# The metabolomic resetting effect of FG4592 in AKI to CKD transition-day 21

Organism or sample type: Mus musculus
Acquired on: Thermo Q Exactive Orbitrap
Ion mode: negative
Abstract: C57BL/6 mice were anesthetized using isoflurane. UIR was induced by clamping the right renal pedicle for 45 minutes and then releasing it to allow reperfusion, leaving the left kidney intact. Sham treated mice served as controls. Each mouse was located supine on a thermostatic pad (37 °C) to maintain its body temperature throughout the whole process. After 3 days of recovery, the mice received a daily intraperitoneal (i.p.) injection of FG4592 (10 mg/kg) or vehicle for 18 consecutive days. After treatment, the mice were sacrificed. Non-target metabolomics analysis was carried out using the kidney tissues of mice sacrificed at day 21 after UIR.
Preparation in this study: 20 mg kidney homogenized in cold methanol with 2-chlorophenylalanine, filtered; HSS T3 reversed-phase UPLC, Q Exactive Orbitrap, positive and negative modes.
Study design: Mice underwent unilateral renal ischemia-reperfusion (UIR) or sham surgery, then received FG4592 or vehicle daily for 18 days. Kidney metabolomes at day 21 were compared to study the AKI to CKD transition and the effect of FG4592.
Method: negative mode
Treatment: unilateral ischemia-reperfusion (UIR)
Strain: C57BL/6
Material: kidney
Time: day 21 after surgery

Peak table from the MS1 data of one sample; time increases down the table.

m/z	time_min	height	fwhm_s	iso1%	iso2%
143.914	6.09	2.8e5	39	-	-
310.116	6.10	3.0e5	4	11	-
174.058	6.10	4.0e4	12	-	-
309.095	6.10	3.9e4	5	-	-
614.116	6.11	8.5e4	4	33	-
528.096	6.11	3.7e4	3	-	-
149.993	6.12	4.3e5	61	-	-
261.088	6.12	1.6e5	16	-	-
188.978	6.12	1.0e5	5	-	-
356.099	6.12	7.9e4	4	-	-
112.984	6.13	5.1e5	16	-	-
258.135	6.13	7.4e4	4	-	-
232.028	6.13	3.7e4	4	-	-
143.914	6.14	2.7e5	2	-	-
109.027	6.14	1.4e5	6	-	-
184.097	6.14	9.0e4	4	-	-
266.078	6.14	5.6e4	4	-	-
116.070	6.15	6.0e5	11	-	-
134.046	6.15	4.3e5	11	-	-
227.140	6.15	2.6e5	20	-	-
359.125	6.15	1.2e5	7	30	-
189.985	6.15	1.2e5	7	-	-
271.094	6.15	4.9e4	3	-	-
238.108	6.15	3.6e4	5	-	-
291.018	6.16	5.5e4	3	-	-
170.081	6.18	8.0e5	4	10	-
204.922	6.18	4.3e5	6	-	-
253.119	6.18	2.8e5	3	15	-
238.075	6.18	6.8e4	3	-	-
206.919	6.19	4.2e5	5	4	33
285.055	6.19	7.4e4	4	-	-
245.096	6.19	3.7e4	4	-	-
300.055	6.20	5.0e4	3	-	-
319.140	6.21	8.2e5	4	17	3
134.893	6.21	5.8e5	6	-	-
143.914	6.21	3.0e5	31	-	-
227.997	6.21	5.2e4	3	-	-
292.123	6.21	4.9e4	4	-	-
382.136	6.21	4.8e4	3	-	-
213.879	6.21	4.2e4	13	-	-
116.927	6.22	4.6e5	4	-	-
209.989	6.23	2.8e5	5	7	8
273.891	6.23	7.3e4	18	-	-
421.183	6.23	3.9e4	4	-	-
248.006	6.23	3.6e4	3	-	-
272.060	6.23	3.7e4	5	-	-
273.065	6.24	4.6e4	3	-	-
177.902	6.24	4.0e4	15	-	-
263.104	6.24	3.8e4	5	-	-
116.927	6.25	5.0e5	3	-	-
252.037	6.25	5.5e4	4	-	-
305.034	6.25	5.4e4	3	-	-
311.071	6.25	3.7e4	3	-	-
399.166	6.25	3.5e4	4	-	-
247.028	6.26	2.5e5	3	11	-
130.050	6.26	2.5e5	23	-	-
254.103	6.26	9.9e4	4	-	-
270.135	6.26	4.6e4	4	-	-
82.953	6.26	3.7e4	9	-	-
443.168	6.28	6.6e5	4	23	-
341.938	6.28	6.2e5	5	-	-
343.935	6.28	5.4e5	5	-	-
250.072	6.28	4.4e5	4	-	-
134.046	6.28	4.2e5	8	-	-
259.018	6.28	3.3e5	4	-	-
195.050	6.28	3.0e5	5	-	-
117.018	6.28	2.5e5	24	-	-
147.029	6.28	2.1e5	496	-	-
212.092	6.28	1.3e5	6	-	-
274.039	6.28	1.0e5	3	-	-
302.034	6.28	1.0e5	6	-	-
117.927	6.28	9.7e4	25	-	-
265.104	6.28	9.7e4	4	-	-
261.041	6.28	9.4e4	4	-	-
188.056	6.28	8.9e4	5	-	-
317.063	6.28	8.9e4	6	-	-
124.006	6.28	8.1e4	5	-	-
159.092	6.28	7.4e4	4	-	-
294.099	6.28	7.3e4	4	-	-
269.014	6.28	7.1e4	5	-	-
210.931	6.28	5.1e4	6	-	-
377.086	6.28	4.6e4	4	-	-
229.119	6.28	4.5e4	3	-	-
287.044	6.28	4.4e4	4	-	-
475.148	6.28	4.4e4	4	-	-
132.029	6.28	3.6e4	15	-	-
429.155	6.29	4.3e5	3	24	-
116.049	6.29	3.4e5	5	-	-
271.070	6.29	3.2e5	5	14	-
303.008	6.29	2.6e5	4	-	-
204.079	6.29	2.0e5	5	-	-
345.932	6.29	2.0e5	5	-	-
249.088	6.29	1.9e5	5	-	-
395.183	6.29	1.9e5	4	-	-
405.225	6.29	1.8e5	3	-	-
142.065	6.29	1.6e5	5	-	-
146.045	6.29	1.4e5	8	-	-
126.029	6.29	1.3e5	78	-	-
238.085	6.29	1.1e5	4	-	-
272.998	6.29	9.8e4	3	-	-
321.156	6.29	9.3e4	4	-	-
333.041	6.29	8.4e4	5	-	-
148.006	6.29	8.3e4	18	-	-
192.055	6.29	8.2e4	6	-	-
191.019	6.29	7.8e4	5	-	-
320.118	6.29	7.2e4	10	-	-
158.117	6.29	7.0e4	4	-	-
230.049	6.29	6.6e4	5	-	-
284.162	6.29	6.0e4	5	-	-
373.141	6.29	5.6e4	10	-	-
194.081	6.29	5.2e4	9	-	-
258.135	6.29	5.1e4	6	-	-
351.014	6.29	4.8e4	4	-	-
175.060	6.29	4.7e4	87	-	-
269.114	6.29	4.3e4	4	-	-
186.055	6.29	4.0e4	4	-	-
145.013	6.29	3.9e4	9	-	-
228.143	6.29	3.7e4	21	-	-
184.097	6.31	2.7e5	4	-	-
428.131	6.31	2.6e5	5	-	-
407.066	6.31	5.5e4	5	-	-
240.124	6.31	3.6e4	5	-	-
134.893	6.33	7.1e5	14	-	-
291.992	6.33	4.5e5	4	-	-
385.141	6.33	3.3e5	4	20	-
401.112	6.33	3.0e5	5	18	30
275.104	6.33	1.9e5	5	-	-
845.888	6.33	1.2e5	6	93	-
260.054	6.33	7.5e4	5	-	-
228.043	6.33	7.2e4	5	-	-
366.032	6.33	6.3e4	4	-	-
179.045	6.33	5.2e4	6	-	-
193.062	6.33	5.0e4	6	-	-
148.075	6.33	4.7e4	4	-	-
264.091	6.33	4.5e4	5	-	-
300.921	6.33	4.4e4	5	-	-
299.078	6.33	3.9e4	4	-	-
255.062	6.33	3.6e4	5	-	-
282.110	6.33	3.6e4	3	-	-
409.081	6.34	2.3e5	4	-	-
159.040	6.34	1.7e5	6	-	-
228.124	6.34	1.1e5	6	-	-
457.184	6.34	7.7e4	5	-	-
253.119	6.34	6.9e4	6	-	-
246.008	6.34	4.2e4	3	-	-
343.945	6.34	3.5e4	6	-	-
217.017	6.35	1.7e5	5	-	-
228.033	6.35	1.3e5	5	-	-
339.951	6.35	1.3e5	6	-	-
308.118	6.35	1.2e5	5	-	-
341.948	6.35	1.2e5	6	-	-
314.930	6.35	5.8e4	6	-	-
286.039	6.35	5.2e4	4	-	-
312.933	6.35	5.1e4	6	-	-
112.984	6.37	5.5e5	7	-	-
118.049	6.37	2.5e5	8	-	-
333.113	6.37	1.3e5	4	-	-
226.119	6.37	5.6e4	9	-	-
396.108	6.37	4.7e4	4	-	-
258.008	6.38	5.7e4	4	-	-
171.946	6.40	3.7e5	211	-	-
129.054	6.40	2.9e5	253	-	-
346.078	6.40	2.2e5	4	18	-
366.005	6.40	1.8e5	4	24	-
567.173	6.40	1.3e5	3	-	-
383.008	6.40	1.2e5	4	-	-
351.070	6.40	6.3e4	4	-	-
319.059	6.40	6.3e4	4	-	-
208.061	6.40	5.4e4	8	-	-
107.048	6.40	4.6e4	4	-	-
309.011	6.40	4.2e4	4	-	-
457.048	6.40	4.1e4	4	-	-
204.066	6.40	4.0e4	4	-	-
217.108	6.40	3.7e4	11	-	-
321.156	6.41	1.4e5	5	-	-
131.034	6.42	4.4e5	53	6	-
433.114	6.42	3.2e5	8	22	-
170.081	6.42	1.9e5	5	-	-
278.942	6.42	1.7e5	5	-	-
276.945	6.42	1.6e5	5	-	-
275.024	6.42	1.3e5	4	-	-
329.031	6.42	7.7e4	3	-	-
204.990	6.42	5.4e4	4	-	-
296.100	6.42	5.3e4	8	-	-
104.034	6.42	1.9e5	11	-	-
194.045	6.42	1.8e5	5	-	-
222.026	6.42	1.2e5	5	-	-
125.023	6.42	1.2e5	510	-	-
174.022	6.42	1.0e5	5	-	-
340.188	6.42	7.7e4	5	-	-
280.939	6.42	5.2e4	6	-	-
269.015	6.42	4.6e4	6	-	-
132.080	6.42	3.9e4	4	-	-
365.002	6.42	3.5e4	11	-	-
181.005	6.45	5.9e5	4	10	38
162.055	6.45	3.7e5	4	-	-
115.919	6.45	3.1e5	4	-	-
293.078	6.45	3.0e5	4	-	-
204.069	6.45	2.9e5	4	-	-
216.124	6.45	2.9e5	4	11	-
